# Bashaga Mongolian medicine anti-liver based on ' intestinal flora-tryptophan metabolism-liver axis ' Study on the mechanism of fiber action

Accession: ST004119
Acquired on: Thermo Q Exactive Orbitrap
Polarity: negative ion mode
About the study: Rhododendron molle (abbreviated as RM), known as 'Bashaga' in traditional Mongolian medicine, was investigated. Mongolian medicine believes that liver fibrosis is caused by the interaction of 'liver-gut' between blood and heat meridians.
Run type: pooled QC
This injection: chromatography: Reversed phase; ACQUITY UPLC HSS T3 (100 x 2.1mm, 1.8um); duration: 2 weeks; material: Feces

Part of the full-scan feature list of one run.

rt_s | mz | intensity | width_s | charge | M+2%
265 | 525.2879 | 4.0e4 | 22 | - | -
265 | 524.3300 | 2.4e4 | 24 | - | -
267 | 279.6142 | 5.0e5 | 15 | 2 | -
267 | 503.3380 | 4.4e5 | 11 | 1 | -
267 | 567.2993 | 3.4e5 | 11 | 1 | -
267 | 675.3064 | 3.4e5 | 11 | 1 | -
267 | 671.2752 | 3.0e5 | 7 | 1 | -
267 | 359.2804 | 2.7e5 | 11 | 1 | -
267 | 473.2911 | 2.6e5 | 11 | 1 | -
267 | 211.1334 | 2.6e5 | 9 | - | -
267 | 253.1444 | 2.4e5 | 24 | 1 | -
267 | 346.0593 | 2.3e5 | 7 | - | -
267 | 321.1705 | 2.0e5 | 9 | - | -
267 | 459.2752 | 1.2e5 | 11 | - | -
267 | 861.2461 | 1.1e5 | 7 | - | -
267 | 565.2830 | 9.7e4 | 11 | - | -
267 | 685.2546 | 9.4e4 | 11 | - | -
267 | 419.2802 | 7.6e4 | 13 | - | -
267 | 379.2488 | 6.2e4 | 13 | - | -
267 | 547.2938 | 6.1e4 | 9 | - | -
267 | 464.3099 | 5.6e4 | 15 | - | -
267 | 481.2790 | 5.2e4 | 13 | - | -
267 | 527.2678 | 4.9e4 | 15 | - | -
267 | 417.2644 | 4.5e4 | 31 | - | -
267 | 551.3229 | 3.6e4 | 15 | - | -
267 | 105.9591 | 3.2e4 | 24 | - | -
269 | 526.3210 | 4.2e5 | 11 | 1 | -
269 | 299.1863 | 3.2e5 | 11 | - | -
269 | 379.2126 | 1.6e5 | 11 | - | -
269 | 481.3171 | 1.5e5 | 9 | 1 | -
269 | 171.0191 | 1.3e5 | 298 | - | -
269 | 399.2373 | 1.1e5 | 13 | - | -
269 | 385.1684 | 1.0e5 | 11 | - | -
269 | 339.1270 | 1.0e5 | 9 | - | -
269 | 535.2729 | 8.0e4 | 13 | - | -
269 | 459.3116 | 7.5e4 | 11 | - | -
269 | 495.2965 | 5.7e4 | 9 | - | -
269 | 134.0460 | 5.7e4 | 15 | - | -
269 | 515.3020 | 5.0e4 | 15 | - | -
269 | 537.2530 | 4.9e4 | 22 | - | -
269 | 481.2938 | 4.0e4 | 15 | - | -
269 | 234.1578 | 2.5e4 | 17 | - | -
269 | 374.2628 | 2.2e4 | 13 | - | -
269 | 187.0970 | 2.0e4 | 22 | - | -
271 | 489.3226 | 5.0e5 | 11 | 1 | -
271 | 409.1723 | 2.8e5 | 11 | - | -
271 | 109.0394 | 1.8e5 | 22 | - | -
271 | 125.0344 | 1.7e5 | 11 | - | -
271 | 134.0348 | 1.6e5 | 13 | - | -
271 | 122.0348 | 1.6e5 | 13 | - | -
271 | 111.0187 | 1.2e5 | 37 | - | -
271 | 148.0506 | 1.2e5 | 15 | - | -
271 | 136.0505 | 1.0e5 | 22 | - | -
271 | 221.0814 | 9.0e4 | 11 | - | -
271 | 130.0399 | 8.5e4 | 24 | - | -
271 | 138.0298 | 8.2e4 | 15 | - | -
271 | 137.0345 | 8.1e4 | 20 | - | -
271 | 107.0237 | 7.1e4 | 15 | - | -
271 | 127.0137 | 7.0e4 | 57 | - | -
271 | 143.9379 | 6.7e4 | 28 | - | -
271 | 163.0615 | 6.4e4 | 20 | - | -
271 | 145.0508 | 5.6e4 | 20 | - | -
271 | 177.0912 | 5.3e4 | 17 | - | -
271 | 121.0507 | 4.4e4 | 17 | - | -
271 | 369.1377 | 4.4e4 | 9 | - | -
271 | 157.0508 | 4.2e4 | 20 | - | -
271 | 124.0505 | 3.9e4 | 15 | - | -
271 | 306.8686 | 2.2e4 | 24 | - | -
274 | 485.2911 | 2.4e5 | 11 | 1 | -
274 | 855.4734 | 9.4e4 | 13 | 1 | -
274 | 551.3041 | 7.6e4 | 9 | - | -
274 | 361.2021 | 5.3e4 | 24 | - | -
276 | 553.2107 | 1.6e5 | 11 | 1 | -
276 | 415.2341 | 5.6e4 | 9 | - | -
276 | 213.1128 | 4.7e4 | 11 | - | -
276 | 487.2701 | 2.8e4 | 13 | - | -
278 | 324.8461 | 2.3e5 | 39 | - | -
278 | 293.1396 | 1.4e5 | 9 | - | -
278 | 280.6219 | 1.3e5 | 13 | 2 | -
278 | 325.8538 | 7.9e4 | 28 | - | -
278 | 297.8272 | 6.3e4 | 20 | - | -
278 | 279.1602 | 5.7e4 | 9 | - | -
278 | 507.2045 | 5.5e4 | 26 | - | -
278 | 171.0658 | 3.7e4 | 39 | - | -
278 | 335.8620 | 3.6e4 | 11 | - | -
278 | 492.7713 | 3.2e4 | 24 | - | -
278 | 149.0234 | 2.3e4 | 39 | - | -
280 | 521.3484 | 1.8e5 | 11 | 1 | -
280 | 795.4533 | 1.2e5 | 9 | - | -
280 | 218.8682 | 3.9e4 | 24 | - | -
280 | 523.2735 | 3.7e4 | 22 | - | -
280 | 279.8609 | 2.9e4 | 37 | - | -
280 | 321.8721 | 2.4e4 | 33 | - | -
282 | 498.2896 | 3.4e5 | 7 | 1 | -
282 | 285.2072 | 1.6e5 | 7 | - | -
282 | 323.1535 | 1.4e5 | 9 | - | -
282 | 333.2071 | 9.9e4 | 9 | - | -
282 | 331.1553 | 8.6e4 | 9 | - | -
282 | 241.1443 | 7.4e4 | 13 | - | -
282 | 493.2806 | 4.5e4 | 26 | - | -
282 | 611.3448 | 3.9e4 | 24 | - | -
282 | 352.2211 | 3.7e4 | 35 | - | -
282 | 303.1090 | 3.4e4 | 24 | - | -
282 | 467.3016 | 3.2e4 | 11 | - | -
282 | 307.1917 | 3.1e4 | 15 | - | -
285 | 551.2686 | 3.3e5 | 13 | 1 | -
285 | 391.1798 | 2.4e5 | 11 | - | -
285 | 291.1239 | 1.9e5 | 9 | - | -
285 | 471.2754 | 1.7e5 | 9 | - | -
285 | 343.0725 | 1.3e5 | 9 | - | -
285 | 377.2333 | 9.2e4 | 46 | - | -
285 | 498.2502 | 8.2e4 | 13 | - | -
285 | 509.1454 | 7.6e4 | 9 | - | -
285 | 385.2385 | 5.5e4 | 11 | - | -
285 | 335.1865 | 3.1e4 | 17 | - | -
285 | 529.3207 | 2.7e4 | 17 | - | -
285 | 427.2700 | 2.4e4 | 18 | - | -
285 | 184.9015 | 2.3e4 | 33 | - | -
285 | 127.8690 | 2.2e4 | 15 | - | -
287 | 449.1853 | 1.1e5 | 9 | - | -
287 | 396.2158 | 1.0e5 | 9 | - | -
287 | 225.0553 | 9.3e4 | 13 | - | -
287 | 485.3273 | 6.4e4 | 9 | - | -
287 | 307.1187 | 6.4e4 | 15 | - | -
287 | 385.2233 | 5.5e4 | 13 | - | -
287 | 448.3154 | 4.3e4 | 15 | - | -
287 | 467.2496 | 3.3e4 | 9 | - | -
287 | 192.9281 | 2.5e4 | 11 | - | -
287 | 341.8361 | 2.4e4 | 33 | - | -
289 | 313.2385 | 3.8e5 | 11 | 1 | -
289 | 213.9161 | 3.4e5 | 48 | - | -
289 | 526.3207 | 3.2e5 | 11 | 1 | -
289 | 239.9033 | 2.1e5 | 50 | - | -
289 | 327.1812 | 1.3e5 | 9 | - | -
289 | 765.4426 | 1.2e5 | 9 | - | -
289 | 471.2423 | 1.2e5 | 13 | 1 | -
289 | 579.2633 | 8.3e4 | 9 | - | -
289 | 385.2053 | 8.1e4 | 22 | - | -
289 | 497.3490 | 7.8e4 | 15 | - | -
289 | 147.9410 | 4.7e4 | 37 | - | -
289 | 199.0969 | 4.1e4 | 9 | - | -
289 | 543.2630 | 3.5e4 | 15 | - | -
289 | 537.3795 | 3.1e4 | 9 | - | -
289 | 326.2055 | 3.0e4 | 33 | - | -
289 | 315.1091 | 2.4e4 | 15 | - | -
291 | 467.3131 | 2.6e5 | 7 | - | -
291 | 267.1275 | 2.5e5 | 9 | - | -
291 | 381.9600 | 2.2e5 | 9 | - | -
291 | 524.3057 | 1.9e5 | 9 | - | -
291 | 387.2541 | 1.8e5 | 9 | - | -
291 | 383.9570 | 1.6e5 | 9 | - | -
291 | 421.3072 | 1.5e5 | 7 | - | -
291 | 433.2592 | 1.3e5 | 9 | - | -
291 | 553.3197 | 1.3e5 | 13 | 1 | -
291 | 357.2647 | 1.2e5 | 13 | - | -
291 | 221.1179 | 1.1e5 | 9 | - | -
291 | 491.3382 | 1.0e5 | 41 | - | -
291 | 483.2058 | 1.0e5 | 11 | - | -
291 | 457.2830 | 9.3e4 | 7 | - | -
291 | 504.3419 | 9.3e4 | 17 | - | -
291 | 397.1688 | 7.3e4 | 24 | - | -
291 | 479.3381 | 6.7e4 | 50 | - | -
291 | 395.1532 | 6.5e4 | 7 | - | -
291 | 376.2161 | 5.6e4 | 11 | - | -
291 | 469.2266 | 5.6e4 | 18 | - | -
291 | 292.6221 | 4.8e4 | 20 | - | -
291 | 499.3071 | 4.2e4 | 9 | - | -
291 | 213.8826 | 3.7e4 | 57 | - | -
291 | 469.2605 | 3.5e4 | 13 | - | -
291 | 145.9406 | 3.4e4 | 24 | - | -
291 | 113.0231 | 3.3e4 | 31 | - | -
291 | 195.8010 | 3.3e4 | 22 | - | -
291 | 474.2942 | 3.0e4 | 17 | - | -
291 | 549.3434 | 2.9e4 | 13 | - | -
291 | 148.9178 | 2.8e4 | 35 | - | -
291 | 411.2388 | 2.8e4 | 15 | - | -
291 | 291.7407 | 2.6e4 | 20 | - | -
291 | 313.2022 | 2.5e4 | 15 | - | -
293 | 357.1742 | 1.9e5 | 11 | 1 | -
293 | 435.2753 | 8.6e4 | 11 | - | -
293 | 619.2567 | 7.8e4 | 11 | - | -
293 | 774.4446 | 4.3e4 | 9 | - | -
293 | 337.2387 | 2.4e4 | 13 | - | -
295 | 591.3188 | 7.7e4 | 17 | 1 | -
295 | 529.3384 | 3.3e4 | 35 | - | -
298 | 593.3345 | 3.9e5 | 9 | - | -
298 | 207.1021 | 3.9e5 | 9 | - | -
298 | 651.4110 | 2.6e5 | 11 | 1 | -
298 | 498.2896 | 2.2e5 | 9 | - | -
298 | 515.3017 | 1.8e5 | 11 | 1 | -
298 | 475.3068 | 1.7e5 | 26 | 1 | -
298 | 243.1600 | 1.5e5 | 9 | - | -
298 | 251.0923 | 1.5e5 | 9 | - | -
298 | 179.1069 | 8.6e4 | 9 | - | -
298 | 317.0665 | 8.0e4 | 9 | - | -
298 | 501.2862 | 5.8e4 | 13 | - | -
298 | 197.7999 | 3.4e4 | 13 | - | -
300 | 255.1601 | 4.8e5 | 17 | 1 | -
300 | 491.2782 | 2.6e5 | 26 | 1 | -
300 | 399.1843 | 1.7e5 | 15 | - | -
